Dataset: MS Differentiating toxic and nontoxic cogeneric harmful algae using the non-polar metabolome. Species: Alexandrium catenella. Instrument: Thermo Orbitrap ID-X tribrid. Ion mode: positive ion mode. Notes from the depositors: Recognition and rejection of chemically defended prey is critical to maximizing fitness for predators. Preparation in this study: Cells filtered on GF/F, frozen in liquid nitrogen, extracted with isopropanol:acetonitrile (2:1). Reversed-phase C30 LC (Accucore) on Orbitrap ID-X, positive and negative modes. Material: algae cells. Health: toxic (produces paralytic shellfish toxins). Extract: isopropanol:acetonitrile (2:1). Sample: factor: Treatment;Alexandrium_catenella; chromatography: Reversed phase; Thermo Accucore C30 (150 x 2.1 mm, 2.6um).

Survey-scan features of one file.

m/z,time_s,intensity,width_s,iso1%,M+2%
1034.911,504,6.8e5,3,-,-
800.604,504,5.4e5,4,-,-
1242.963,504,5.0e5,4,-,-
1070.911,504,4.7e5,3,72,-
844.739,504,3.9e5,3,-,-
968.864,505,2.8e6,3,70,27
1026.848,505,1.7e6,3,68,23
982.880,505,1.6e6,3,66,-
1126.880,505,1.5e6,3,65,29
1806.556,505,9.9e5,2,54,-
1832.571,505,9.3e5,3,72,-
1780.541,505,8.8e5,3,106,94
1115.904,505,8.0e5,8,60,-
1142.932,505,5.7e5,3,-,-
1166.932,505,4.5e5,3,72,-
1709.466,505,4.3e5,2,-,-
1760.492,505,7.9e5,2,93,59
1735.481,505,5.2e5,3,-,-
1755.538,506,3.1e6,3,128,67
1703.506,506,2.0e6,4,122,-
1732.532,506,9.0e5,3,-,-
1684.462,506,4.6e6,3,100,76
904.833,506,3.5e6,6,68,-
1729.522,506,2.2e6,4,119,-
889.797,506,1.7e6,4,68,-
1677.491,506,1.6e6,3,119,-
865.804,506,4.9e5,2,-,-
1652.479,506,4.9e5,2,-,-
862.787,506,4.5e5,3,-,-
890.818,507,1.6e6,4,-,-
863.781,508,1.5e6,6,-,-
836.771,508,6.8e5,3,-,-
841.783,508,5.2e5,5,-,-
603.535,509,3.1e6,4,38,-
173.448,509,2.4e6,4,-,-
831.741,509,1.1e6,4,53,-
1213.031,509,8.8e5,8,-,-
1850.598,509,6.9e5,7,-,-
1240.051,509,5.5e5,4,-,-
869.700,509,5.2e5,6,-,-
577.519,509,4.1e6,5,47,-
854.759,509,2.2e6,5,79,-
1661.456,509,1.7e6,7,-,-
1942.522,510,1.1e6,2,157,-
865.805,510,1.1e6,3,-,-
1576.448,510,1.1e6,3,-,-
853.785,510,1.1e6,5,-,-
1142.922,510,5.0e5,5,-,-
878.817,510,2.8e6,7,-,-
1024.833,510,2.6e6,5,80,-
852.793,510,1.5e6,7,-,-
551.494,510,7.4e5,7,-,-
1783.656,510,7.4e5,4,-,-
551.503,510,5.3e5,6,-,-
173.449,511,2.6e6,6,-,-
1606.416,511,1.3e6,3,70,-
864.784,511,1.1e6,7,-,-
1714.529,511,7.0e5,4,-,-
1140.916,511,2.5e6,7,71,-
864.801,511,1.3e6,7,-,-
1280.957,511,1.2e6,4,88,51
843.684,511,4.2e5,5,-,-
908.807,512,3.4e6,4,53,21
880.833,512,2.7e6,6,59,-
851.789,512,2.7e6,3,-,-
879.820,512,2.2e6,7,-,-
1214.034,512,9.7e5,4,-,-
802.698,512,8.0e5,3,-,-
575.503,512,7.3e5,4,-,-
1026.842,512,6.6e5,4,79,-
1731.537,512,3.3e6,4,120,72
970.880,512,1.4e6,3,62,-
882.791,512,1.4e6,4,56,-
801.695,512,8.9e5,6,-,-
1115.904,512,8.8e5,3,-,-
926.819,512,7.4e5,6,-,-
1710.477,513,1.7e6,4,109,58
930.849,513,1.3e6,9,-,-
1757.547,513,1.1e6,3,68,-
895.698,513,5.9e5,4,-,-
861.774,513,4.8e5,7,-,-
1736.492,514,1.1e6,3,90,-
886.786,514,9.5e5,5,-,-
1755.538,514,8.2e5,5,-,-
972.801,514,4.5e6,4,80,-
902.817,514,2.7e6,8,-,-
968.864,514,1.7e6,4,71,-
922.786,515,4.7e6,6,-,-
894.755,515,2.3e6,3,51,-
896.770,515,1.7e6,4,50,-
968.770,515,1.1e6,5,-,-
982.880,515,1.1e6,3,73,-
1076.864,515,1.0e6,4,102,52
794.724,515,9.8e5,4,-,-
903.741,515,8.3e5,4,63,-
1092.917,515,8.3e5,7,70,-
860.770,515,7.7e5,6,-,-
949.805,515,7.0e5,7,-,-
846.755,515,6.4e5,3,-,-
895.715,515,4.8e5,6,54,-
